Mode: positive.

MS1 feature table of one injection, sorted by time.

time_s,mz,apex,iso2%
893,456.458,1.2e1,-
893,101.965,1.0e1,-
893,671.623,9.7e0,-
894,520.489,3.1e1,-
894,562.542,2.6e1,-
894,636.645,2.2e1,-
894,590.580,2.1e1,-
894,512.527,1.7e1,-
894,585.532,8.7e0,-
894,112.964,7.7e0,-
894,124.968,7.1e0,-
895,494.477,2.8e1,-
895,182.197,1.4e1,-
895,559.505,1.2e1,-
895,215.892,1.0e1,-
895,469.448,9.1e0,-
895,544.497,1.7e1,-
896,338.344,2.0e1,-
896,256.919,1.9e1,-
896,616.585,1.6e1,-
896,612.619,1.6e1,-
896,575.533,1.1e1,-
896,144.987,2.9e1,-
896,468.446,2.0e1,-
896,648.628,1.9e1,-
896,185.992,1.2e1,-
896,422.387,1.0e1,-
897,594.602,3.1e1,-
897,494.812,1.9e1,-
897,495.483,1.5e1,-
897,598.474,8.1e0,-
897,505.260,3.7e1,-
897,138.976,2.4e1,-
897,564.562,2.3e1,-
897,496.503,2.1e1,-
897,579.571,1.5e1,-
897,507.463,1.3e1,-
898,580.583,3.3e1,-
898,646.631,2.2e1,-
898,541.201,2.1e1,-
898,614.549,1.6e1,-
898,715.207,1.5e1,-
898,428.407,7.1e0,-
898,286.913,2.3e1,-
898,530.474,1.5e1,-
898,565.554,1.4e1,-
898,101.967,1.4e1,-
898,302.898,1.0e1,-
899,144.984,3.8e1,-
899,608.625,2.1e1,-
899,644.628,2.1e1,-
899,664.675,1.8e1,-
899,469.470,9.1e0,-
899,927.257,8.1e0,-
899,620.617,3.1e1,-
899,590.566,2.9e1,-
899,622.626,2.8e1,-
899,563.526,1.6e1,-
899,380.335,1.1e1,-
899,689.689,6.1e0,-
900,284.914,4.7e1,-
900,536.525,3.1e1,-
900,539.196,3.0e1,-
900,576.543,2.8e1,-
900,634.628,2.5e1,-
900,480.458,2.2e1,-
900,650.664,2.2e1,-
900,270.097,1.9e1,-
900,593.587,1.5e1,-
900,522.506,3.4e1,-
900,540.545,2.4e1,-
900,551.548,2.4e1,-
900,581.576,1.6e1,-
900,493.479,1.3e1,-
900,484.502,1.3e1,-
900,247.884,1.1e1,-
900,668.609,9.4e0,-
901,594.590,3.1e1,-
901,618.605,3.0e1,-
901,512.532,2.3e1,-
901,647.640,1.1e1,-
901,589.562,9.6e0,-
901,730.724,8.0e0,-
902,628.598,2.1e1,-
902,466.429,1.8e1,-
902,102.507,1.2e1,-
902,637.300,9.1e0,-
902,505.467,8.1e0,-
902,592.588,4.4e1,-
902,117.962,3.4e1,-
902,652.690,1.9e1,-
902,595.608,1.9e1,-
902,182.192,1.8e1,-
902,661.635,1.6e1,-
902,454.434,1.2e1,-
902,101.975,1.0e1,-
902,131.532,7.1e0,-
903,496.490,3.5e1,-
903,492.458,2.0e1,-
903,499.505,1.4e1,-
903,241.892,3.4e1,-
903,494.475,3.2e1,-
903,632.632,2.3e1,-
903,563.542,1.9e1,-
903,577.540,1.4e1,-
904,508.489,3.6e1,-
904,110.021,3.4e1,-
904,167.986,1.9e1,-
904,611.617,1.3e1,-
904,144.983,5.3e1,-
904,453.791,4.6e1,-
904,510.498,4.2e1,-
904,554.566,3.1e1,-
904,576.566,3.0e1,-
905,616.580,2.5e1,-
905,541.558,2.2e1,-
905,146.981,2.2e1,-
905,586.540,2.2e1,-
905,103.958,1.7e1,-
905,111.278,1.0e1,-
905,186.985,5.6e1,-
905,602.570,2.4e1,-
905,567.571,2.1e1,-
905,466.436,1.9e1,-
905,715.200,1.3e1,-
905,677.678,9.7e0,-
906,648.648,2.8e1,-
906,499.515,9.1e0,-
906,636.654,2.5e1,-
906,509.494,2.1e1,-
906,338.349,2.0e1,-
906,498.508,1.6e1,-
906,570.606,1.4e1,-
906,530.478,1.4e1,-
906,570.474,1.3e1,-
906,109.519,7.1e0,-
907,144.986,5.2e1,-
907,538.530,3.7e1,-
907,313.276,3.3e1,-
907,286.909,2.9e1,-
907,535.508,1.9e1,-
907,246.886,1.7e1,-
907,102.132,1.1e1,-
907,142.992,5.1e1,-
907,223.991,4.4e1,-
907,110.018,2.7e1,-
907,167.989,1.6e1,-
907,288.909,8.1e0,-
908,524.516,3.9e1,-
908,590.570,3.7e1,-
908,546.505,3.3e1,-
908,548.516,3.0e1,-
908,624.644,2.4e1,-
908,658.643,2.2e1,-
908,137.967,1.6e1,-
908,593.580,1.6e1,-
908,128.955,8.1e0,-
908,284.912,4.4e1,-
908,520.490,3.8e1,-
908,566.570,3.6e1,-
908,138.978,3.5e1,-
908,632.622,3.1e1,-
908,468.456,2.4e1,-
908,647.630,1.9e1,-
908,424.364,1.2e1,-
909,512.525,3.3e1,-
909,113.966,2.5e1,-
909,607.617,2.0e1,-
909,652.682,1.9e1,-
909,686.653,1.6e1,-
909,172.986,1.3e1,-
909,629.576,1.1e1,-
909,594.598,4.6e1,-
909,564.560,3.8e1,-
909,256.917,3.0e1,-
909,570.592,2.0e1,-
909,587.537,1.7e1,-
909,481.451,1.6e1,-
909,188.979,1.5e1,-
909,354.936,8.1e0,-
910,538.543,4.2e1,-
910,646.622,3.0e1,-
910,509.481,1.9e1,-
910,125.975,1.7e1,-
910,124.970,1.5e1,-
910,178.995,9.1e0,-
910,101.011,3.8e1,-
910,138.981,3.3e1,-
910,672.646,2.0e1,-
910,185.990,2.0e1,-
910,545.491,1.5e1,-
910,528.559,1.3e1,-
910,573.512,1.3e1,-
910,584.620,1.3e1,-
911,284.918,5.5e1,-
911,622.628,3.9e1,-
911,551.528,3.3e1,-
911,508.484,3.2e1,-
911,338.346,3.0e1,-
911,100.958,2.9e1,-
911,482.463,2.9e1,-
911,549.511,2.8e1,-
911,537.527,2.1e1,-
911,470.473,1.8e1,-
911,615.540,1.5e1,-
911,651.678,9.1e0,-
911,619.424,7.1e0,-
911,646.636,3.4e1,-
911,494.475,3.2e1,-
911,156.992,2.8e1,-
911,642.619,2.8e1,-
911,579.566,2.5e1,-
911,447.254,1.7e1,-
912,562.545,4.2e1,-
912,167.991,1.8e1,-
912,570.501,1.8e1,-
912,497.486,1.7e1,-
912,555.578,1.4e1,-
912,665.694,1.2e1,-
912,165.993,5.1e1,-
912,526.536,4.3e1,-
912,582.607,4.0e1,-
912,548.520,3.7e1,-
912,117.963,3.6e1,-
912,506.475,3.1e1,-
912,610.635,2.7e1,-
912,664.673,2.4e1,-
912,615.561,2.0e1,-
912,556.578,1.8e1,-
913,606.598,4.9e1,-
913,560.521,3.1e1,-
913,650.657,3.1e1,-
913,137.967,2.0e1,-
913,552.549,5.2e1,-
913,602.563,2.8e1,-
913,614.571,2.2e1,-
913,666.686,2.0e1,-
913,539.198,1.4e1,-
913,547.516,1.4e1,-
913,442.455,9.1e0,-
914,101.509,5.1e1,-
914,522.505,4.7e1,-
914,313.278,4.6e1,-
914,534.505,4.5e1,-
914,590.576,4.2e1,-
914,563.545,2.6e1,-
914,494.811,2.5e1,-
914,111.281,1.3e1,-
914,284.915,4.6e1,-
914,632.608,3.4e1,-
914,100.961,2.9e1,-
914,492.458,1.9e1,-
914,369.302,1.2e1,-
914,109.520,9.1e0,-
915,142.989,3.6e1,-
915,114.019,2.9e1,-
915,146.984,2.7e1,-
915,511.497,2.1e1,-
915,584.499,1.6e1,-
915,554.562,3.9e1,-
915,595.611,2.5e1,-
915,565.553,2.5e1,-
915,424.372,1.2e1,-
915,136.027,9.1e0,-
916,512.515,3.2e1,-
916,588.556,3.1e1,-
916,674.657,2.9e1,-
916,621.619,2.8e1,-
916,532.482,2.7e1,-
916,244.889,2.7e1,-
916,518.473,2.3e1,-
916,661.640,1.9e1,-
916,527.541,1.5e1,-
916,547.516,1.4e1,-
916,102.505,1.3e1,-
916,634.630,3.6e1,-
916,630.606,2.8e1,-
916,338.339,2.5e1,-
916,692.708,1.6e1,-
916,183.966,1.2e1,-
917,245.885,5.7e1,-
917,508.492,3.7e1,-
917,651.647,2.3e1,-
917,678.680,2.2e1,-
917,638.653,2.3e1,-
917,601.549,1.5e1,-
917,102.128,9.1e0,-
917,112.276,7.1e0,-
918,524.520,4.4e1,-
918,146.981,3.3e1,-
918,241.888,2.6e1,-
918,484.494,2.4e1,-
918,535.498,2.0e1,-
918,566.567,5.5e1,-
918,536.517,5.1e1,-
918,564.553,4.8e1,-
918,562.538,4.6e1,-
918,646.630,3.3e1,-
919,165.995,4.3e1,-
919,624.642,3.2e1,-
919,588.548,3.1e1,-
919,642.608,1.9e1,-
919,147.951,1.2e1,-
919,149.946,1.0e1,-
919,610.622,3.7e1,-
919,658.636,3.1e1,-
919,498.508,2.7e1,-
919,654.595,2.2e1,-
919,511.502,2.2e1,-
919,113.968,1.5e1,-
920,142.989,4.1e1,-
920,604.584,3.7e1,-
920,574.535,3.4e1,-
920,618.607,3.2e1,-
920,286.911,2.7e1,-
920,117.961,2.6e1,-
920,640.658,1.9e1,-
920,649.667,1.7e1,-
920,706.715,1.5e1,-
920,554.447,1.3e1,-
920,613.539,9.7e0,-
920,494.479,3.6e1,-
920,496.488,3.4e1,-
920,676.672,2.6e1,-
920,670.635,1.9e1,-
920,661.630,1.7e1,-
920,185.987,1.5e1,-
921,526.528,4.4e1,-
921,634.629,3.9e1,-
921,520.490,3.4e1,-
921,441.319,2.4e1,-
921,647.630,2.4e1,-
921,563.555,2.0e1,-
921,507.482,1.7e1,-
921,690.677,2.6e1,-
921,686.676,2.3e1,-
921,102.089,2.1e1,-
921,302.904,1.6e1,-
921,181.991,8.1e0,-
921,728.724,8.1e0,-
922,608.618,4.8e1,-
922,688.669,2.8e1,-
922,579.584,2.4e1,-
922,583.591,1.8e1,-
922,158.973,1.5e1,-
922,102.129,9.4e0,-
922,596.605,4.8e1,-
922,534.501,4.2e1,-
922,532.483,3.0e1,-
922,110.020,2.7e1,-
922,518.480,2.2e1,-
922,715.198,2.0e1,-
922,154.971,1.7e1,-
922,101.963,1.5e1,-
922,304.904,1.1e1,-
922,207.016,8.1e0,-
923,620.613,4.8e1,-
923,618.598,4.5e1,-
923,546.497,3.2e1,-
923,553.553,3.1e1,-
923,558.507,2.9e1,-
923,551.541,2.9e1,-
923,614.554,2.8e1,-
923,537.529,2.7e1,-
923,523.503,2.5e1,-
923,556.572,1.9e1,-
923,588.558,4.4e1,-
923,560.523,3.7e1,-
923,660.651,2.8e1,-
924,546.514,3.0e1,-
924,482.470,2.6e1,-
924,672.634,2.6e1,-
924,694.618,1.5e1,-
924,102.506,1.5e1,-
924,113.522,1.4e1,-
924,576.542,5.1e1,-
924,165.993,4.0e1,-
924,568.580,3.7e1,-
924,638.649,3.2e1,-
924,674.658,3.1e1,-
924,156.995,2.1e1,-
924,454.789,9.9e0,-
924,170.096,8.1e0,-
925,580.578,5.4e1,-
925,620.624,5.3e1,-
925,600.554,2.9e1,-
925,525.520,2.2e1,-
925,626.540,2.0e1,-
925,702.687,2.0e1,-
925,530.470,1.5e1,-
925,314.287,8.1e0,-
925,670.619,2.3e1,-
925,117.961,2.0e1,-
925,167.990,1.7e1,-
925,111.922,8.8e0,-
925,473.338,8.1e0,-
926,602.576,4.7e1,-
926,616.584,3.7e1,-
926,508.485,3.6e1,-
926,535.516,2.7e1,-
